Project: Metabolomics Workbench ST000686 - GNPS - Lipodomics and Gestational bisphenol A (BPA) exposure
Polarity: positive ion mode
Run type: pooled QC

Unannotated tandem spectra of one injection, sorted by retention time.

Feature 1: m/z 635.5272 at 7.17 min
strong (>30%): 534.5281 307.3004
medium (5-30%): 600.5127 534.5049 516.5351 516.5062 385.3773 289.2893 159.1189 135.1160 131.0838 111.1164 81.0738 67.0601

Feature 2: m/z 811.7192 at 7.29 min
strong (>30%): 184.0731
medium (5-30%): 185.0758

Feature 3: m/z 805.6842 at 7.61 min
strong (>30%): 805.6811
medium (5-30%): 746.6062 184.0728
weak (<5%): 746.4879 622.6133 622.4883

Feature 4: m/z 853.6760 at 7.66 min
strong (>30%): 853.6758
medium (5-30%): 794.6022 670.6152
weak (<5%): 824.0952 823.6317 810.6042 795.6362 794.5208 793.6311 751.5458 736.5667 627.5321 605.5566 184.0734

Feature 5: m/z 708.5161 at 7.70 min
strong (>30%): 708.5106 663.4525
medium (5-30%): 667.2411 607.3919 551.3343 549.4916 495.2647
weak (<5%): 435.3162 319.1971

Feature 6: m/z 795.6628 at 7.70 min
strong (>30%): 736.5634 612.5695

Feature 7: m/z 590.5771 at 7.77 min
strong (>30%): 310.3094 308.2968 307.3020 236.2326 195.1221
medium (5-30%): 588.6050 573.4012 572.5494 328.3186 279.1559 265.1617 177.1153 133.0860 89.0606

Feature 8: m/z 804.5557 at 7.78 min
strong (>30%): 804.5554 420.3227 385.2742
medium (5-30%): 787.6686 786.5768 745.5995 745.4823 663.5700 621.4859 185.0764 184.0726
weak (<5%): 799.6693 322.3469

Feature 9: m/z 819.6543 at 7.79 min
strong (>30%): 819.6582 760.6192 184.0726
medium (5-30%): 790.6182 790.1159 760.5302 636.6267 612.6100
weak (<5%): 817.0427 766.5378 630.6191 604.6020 587.5877 586.5938

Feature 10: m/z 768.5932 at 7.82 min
strong (>30%): 768.5898
medium (5-30%): 184.0720
weak (<5%): 766.1420 709.5164 627.5374 588.5984 587.5973 563.5477 406.3078 391.3219 363.2866 339.2884 265.2697 264.2684

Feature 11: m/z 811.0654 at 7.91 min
strong (>30%): 793.6748 752.5859 751.5818 628.5935 627.5893 184.0730
medium (5-30%): 809.0383 792.6746 752.5312 750.5793 631.6240 630.6195 626.5853 264.2690

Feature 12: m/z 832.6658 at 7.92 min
strong (>30%): 832.6631
weak (<5%): 829.9772 803.6210 803.1235 792.5630 773.5096 766.5516 649.5184 631.6224 630.6198 612.6075 517.8542 184.0723

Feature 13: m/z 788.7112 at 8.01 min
strong (>30%): 184.0733
medium (5-30%): 185.0763
weak (<5%): 770.6646

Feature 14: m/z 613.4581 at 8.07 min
strong (>30%): 578.5251
medium (5-30%): 613.4651 340.2951 339.2909 314.2785 313.2738

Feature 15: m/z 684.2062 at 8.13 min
strong (>30%): 684.2048 429.0894
medium (5-30%): 355.0715 341.0192 281.0504
weak (<5%): 648.6299 624.4969 489.0603 400.9861 359.0296 295.1049 266.9998 221.0829 207.0338

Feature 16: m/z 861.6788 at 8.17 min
strong (>30%): 861.6777
medium (5-30%): 823.6673 802.6093 678.6190
weak (<5%): 858.9056 840.6036 839.6013 832.1588 831.6588 824.6745 803.6985 764.5986 640.6011 184.0714

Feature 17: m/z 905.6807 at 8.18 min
strong (>30%): 905.6871
medium (5-30%): 823.6724 764.5927 184.0736
weak (<5%): 876.6898 846.1398 845.6396 640.6038 627.4448

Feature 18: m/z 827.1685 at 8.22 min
strong (>30%): 827.1638 184.0729
medium (5-30%): 823.6724 764.5963 640.6030
weak (<5%): 809.6964

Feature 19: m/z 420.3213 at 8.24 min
strong (>30%): 420.3221
medium (5-30%): 411.3149 313.0042 264.2718 162.9459
weak (<5%): 411.8154 355.0886 343.0610 335.1630 325.0502 322.3482 268.9744 184.0741 180.9542

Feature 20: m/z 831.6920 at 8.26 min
strong (>30%): 831.6973
medium (5-30%): 184.0724
weak (<5%): 829.0042 823.6722 813.6934 796.6602 772.5671 772.4962 669.6606 651.6509 648.5030 633.6352 185.0758

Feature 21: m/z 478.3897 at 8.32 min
strong (>30%): 478.3958 427.8302 88.1126
medium (5-30%): 460.4678 427.3345 418.3303
weak (<5%): 337.2784

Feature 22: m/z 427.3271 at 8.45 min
strong (>30%): 427.3278
medium (5-30%): 418.8284 418.3222 264.2657 185.1158 184.0739 162.9452
weak (<5%): 410.2953 344.9862 265.2721 240.0305 222.0173 180.9574 166.0606

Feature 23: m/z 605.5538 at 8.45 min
strong (>30%): 605.5550 264.2686
medium (5-30%): 587.5967 265.2719
weak (<5%): 575.5961 283.2825 282.2795 253.2708 252.2673 237.2405 236.2370

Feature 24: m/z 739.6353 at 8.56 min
strong (>30%): 739.6340
medium (5-30%): 680.5032 370.3547 369.3515 59.0616
weak (<5%): 737.2776 737.1281 722.5215 615.6252 556.5096 282.2775 264.2680 243.2101 133.0986

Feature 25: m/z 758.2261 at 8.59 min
strong (>30%): 758.2257 184.0730
medium (5-30%): 503.1090 429.0903 415.0384 355.0694 341.0189 281.0513
weak (<5%): 299.0622 221.0850 147.0645

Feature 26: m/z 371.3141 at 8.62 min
strong (>30%): 355.0708 266.9982 129.0537
medium (5-30%): 371.3123 281.0522 259.2360 259.1879 250.9692 248.2479 162.1335 147.1157 147.0668 133.1001 73.0477

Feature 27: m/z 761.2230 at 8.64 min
strong (>30%): 761.2270 184.0722
medium (5-30%): 670.6091 283.0441 185.0767
weak (<5%): 701.5556 282.0504

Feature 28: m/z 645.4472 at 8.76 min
strong (>30%): 645.4453
weak (<5%): 643.3417 627.6260 627.5519 589.3821 439.2780 401.2220 383.2248 369.3531 345.1650 265.2721 264.2661 263.2551 262.2509

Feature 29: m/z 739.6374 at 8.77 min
strong (>30%): 739.6313
medium (5-30%): 703.5670 335.2202 59.0623
weak (<5%): 680.5056 370.3566 334.2027

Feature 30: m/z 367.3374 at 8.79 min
strong (>30%): 367.3364 89.1162 88.1124
medium (5-30%): 159.1192 147.1180 145.0997 133.1028 109.0999
weak (<5%): 255.2104 229.1979 199.1532 135.1157 131.0860 95.0879

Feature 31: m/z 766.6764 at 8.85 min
strong (>30%): 766.6696
medium (5-30%): 707.4971 706.5107 672.6313 581.5455 184.0731 88.1126
weak (<5%): 673.6375 625.5229 625.5081 583.5206 583.4683 577.5151 146.9843

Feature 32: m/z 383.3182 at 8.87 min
strong (>30%): 301.1413
medium (5-30%): 365.3178 302.1550 262.9359 157.0941 145.0993 109.1013 71.0873
weak (<5%): 227.1700 123.1181 81.0700 71.0502 57.0709

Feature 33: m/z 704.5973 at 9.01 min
strong (>30%): 369.3521 184.0717
medium (5-30%): 686.5989 686.5767 669.5622 367.3360 336.2231 335.2205 308.2955 185.0752 161.1304
weak (<5%): 687.5587 243.2096

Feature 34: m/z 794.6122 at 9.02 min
strong (>30%): 794.6093
medium (5-30%): 753.3564 184.0721
weak (<5%): 735.5729 735.5362 735.4829 734.6201 733.1577 657.2222 611.5306 605.5434 517.4169

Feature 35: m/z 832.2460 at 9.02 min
strong (>30%): 832.2448
medium (5-30%): 355.0694 281.0512
weak (<5%): 815.2167 773.5081 649.5182 577.1245 503.1070 429.0886 415.0369 341.0177 299.0610 221.0837 184.0713

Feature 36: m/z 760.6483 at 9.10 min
strong (>30%): 760.6448 184.0723
medium (5-30%): 743.6217 601.5203 599.5034 573.4877 489.3953 465.3935 463.3770 461.3643
weak (<5%): 185.0758

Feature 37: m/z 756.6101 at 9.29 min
strong (>30%): 756.6086 696.5872
medium (5-30%): 355.2522 337.2411
weak (<5%): 397.2932 184.0726

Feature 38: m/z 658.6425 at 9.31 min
strong (>30%): 658.6485 640.6290
medium (5-30%): 360.3531

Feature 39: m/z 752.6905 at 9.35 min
strong (>30%): 88.1127
medium (5-30%): 750.2321 734.7397 717.6116 647.5767 611.5390 563.4965 493.4209 455.4026 454.3949 452.3809 392.2926 369.3513 361.2743

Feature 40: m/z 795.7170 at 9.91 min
strong (>30%): 795.7200
medium (5-30%): 578.5139 577.5132 550.4854 522.4497 521.4464 498.4485 497.4462 496.4434 495.4348
weak (<5%): 552.4988 549.4840 520.4427 184.0720

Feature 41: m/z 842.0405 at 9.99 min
strong (>30%): 825.7025 601.5278 599.5025 597.4848 587.5038 575.5076 573.4874 571.4665 561.4925 549.4859 547.4790 535.4744 521.4542 184.0729

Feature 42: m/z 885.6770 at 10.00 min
strong (>30%): 885.6769
medium (5-30%): 875.7139
weak (<5%): 868.7368 621.4875 619.4738 605.5115 599.5051 597.4900 595.4705 575.5083 573.4894

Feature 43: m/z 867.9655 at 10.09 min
strong (>30%): 853.7262 849.7339 599.5049 597.4877 587.5040 585.4889
medium (5-30%): 589.5203 523.4673

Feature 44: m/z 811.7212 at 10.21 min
strong (>30%): 811.7211
medium (5-30%): 184.0728
weak (<5%): 566.5164 565.5063 552.4986 551.4969 539.5020 538.4777 537.4794 512.4652 511.4617 499.4514 261.2197 185.0746

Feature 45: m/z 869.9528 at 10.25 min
strong (>30%): 856.7488 600.5059 599.5037
medium (5-30%): 851.7519 838.7464 597.4859 589.6066 587.5093 575.5071 573.4909 549.4850 544.4842 526.4648 261.2204

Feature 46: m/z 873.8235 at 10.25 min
strong (>30%): 856.7488 600.5074 599.5041 578.5229 577.5187 576.5063 575.5035 574.4922 573.4888
medium (5-30%): 838.7379 602.5221 601.5194 263.2368 261.2216

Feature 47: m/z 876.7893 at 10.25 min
strong (>30%): 876.7850
medium (5-30%): 859.7579 603.5196 602.5151 601.5137 600.5087 599.5042 579.5179 578.5178 577.5121 576.5070 575.5031 574.4938
weak (<5%): 580.5299

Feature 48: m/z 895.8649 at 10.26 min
strong (>30%): 877.7284
medium (5-30%): 879.7475 623.5052 621.4873 599.5014 597.4874 595.4700 577.5218 575.5048 551.5043
weak (<5%): 549.4867

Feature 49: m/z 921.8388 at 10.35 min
strong (>30%): 921.8468
weak (<5%): 905.7515 879.7409 649.5255 641.5995 639.4349 623.5020 616.8992 615.9010 603.5343 577.5176 575.5035 89.1155 88.1124

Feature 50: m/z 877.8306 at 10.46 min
strong (>30%): 604.5312 603.5279 602.5239 580.5306 579.5269 578.5187 577.5125 576.5074
medium (5-30%): 860.7720 606.5462 605.5429 601.5202 575.5027

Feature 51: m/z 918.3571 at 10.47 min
strong (>30%): 918.3567 613.8943
medium (5-30%): 614.8985 612.8882

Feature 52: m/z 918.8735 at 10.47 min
strong (>30%): 918.8705 614.8976 613.8936
medium (5-30%): 615.9001 612.8873

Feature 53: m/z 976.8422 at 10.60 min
strong (>30%): 976.8455
medium (5-30%): 957.7962 677.5710 603.5330
weak (<5%): 959.8032 675.5558 655.5621 631.5665 606.5540 605.5558 577.5224 267.2685 116.1416 88.1136

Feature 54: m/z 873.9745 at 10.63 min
strong (>30%): 601.5199 600.5092 577.5198 576.5063 575.5042
medium (5-30%): 870.7600 857.7625 856.7522 603.5334 602.5223 599.5051 591.5340 574.4930 573.4897

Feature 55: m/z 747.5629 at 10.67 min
strong (>30%): 747.5633 369.3519
medium (5-30%): 379.2158 337.2054 319.1940
weak (<5%): 671.5782 259.2423 175.1469 161.1312 147.1163

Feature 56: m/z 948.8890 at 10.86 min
strong (>30%): 948.9001 909.7937
medium (5-30%): 888.7478 627.5356 625.5195 605.5555 603.5355 580.5421 579.5363 88.1122
weak (<5%): 872.7822 100.1119

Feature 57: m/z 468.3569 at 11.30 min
strong (>30%): 468.3589
medium (5-30%): 425.3399 202.0594 188.0437
weak (<5%): 466.8553 341.2113 327.1882 257.1120 244.1066 190.0599 189.0510 159.0418

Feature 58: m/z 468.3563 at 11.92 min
strong (>30%): 468.3573
medium (5-30%): 425.3395 202.0586 188.0434
weak (<5%): 466.8550 453.3346 451.3630 397.2794 327.1935 257.1160 244.1047 190.0593 189.0509 159.0404
